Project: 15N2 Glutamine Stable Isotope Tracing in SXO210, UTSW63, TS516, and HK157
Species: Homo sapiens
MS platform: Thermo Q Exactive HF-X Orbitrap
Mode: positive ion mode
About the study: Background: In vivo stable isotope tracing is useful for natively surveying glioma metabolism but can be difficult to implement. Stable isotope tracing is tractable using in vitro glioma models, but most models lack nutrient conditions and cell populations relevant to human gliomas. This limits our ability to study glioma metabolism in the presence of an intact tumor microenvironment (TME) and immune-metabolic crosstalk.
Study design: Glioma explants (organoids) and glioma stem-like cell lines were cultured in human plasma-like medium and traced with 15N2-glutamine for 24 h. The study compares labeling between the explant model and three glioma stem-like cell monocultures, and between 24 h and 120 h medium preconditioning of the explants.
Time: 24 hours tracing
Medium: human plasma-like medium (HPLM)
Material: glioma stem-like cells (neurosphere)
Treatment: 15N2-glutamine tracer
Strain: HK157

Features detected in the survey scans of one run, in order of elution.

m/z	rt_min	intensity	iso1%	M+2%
256.927	9.22	6.9e4	-	-
466.957	9.22	6.2e4	-	-
310.085	9.22	5.9e4	-	-
464.968	9.22	4.7e4	-	-
402.965	9.22	4.7e4	-	-
573.013	9.22	4.5e4	-	-
213.159	9.22	4.3e4	-	-
551.031	9.22	4.2e4	-	-
603.012	9.22	4.2e4	-	-
462.943	9.22	4.2e4	-	-
629.009	9.22	3.8e4	-	-
408.972	9.22	3.8e4	-	-
217.081	9.22	3.5e4	-	-
429.020	9.22	3.4e4	-	-
211.136	9.22	3.3e4	-	-
166.086	9.22	3.3e4	-	-
478.917	9.22	3.1e4	-	-
78.769	9.22	2.9e4	-	-
243.025	9.22	2.7e4	-	-
151.096	9.22	2.5e4	-	-
424.036	9.22	2.3e4	-	-
301.042	9.24	2.1e5	-	-
136.061	9.24	1.7e5	-	-
305.016	9.24	9.0e4	-	-
145.049	9.24	8.0e4	-	-
424.958	9.24	7.5e4	-	-
198.943	9.24	4.0e4	-	-
163.060	9.24	4.0e4	-	-
319.160	9.24	3.4e4	-	-
338.946	9.24	3.2e4	-	-
362.958	9.24	2.8e4	-	-
239.105	9.24	2.7e4	-	-
326.998	9.25	6.2e4	-	-
465.991	9.25	3.9e4	-	-
285.068	9.27	4.0e5	-	-
352.116	9.27	3.0e5	12	-
374.097	9.27	8.6e4	-	-
484.274	9.27	7.4e4	-	-
437.131	9.27	4.8e4	-	-
390.071	9.27	4.1e4	-	-
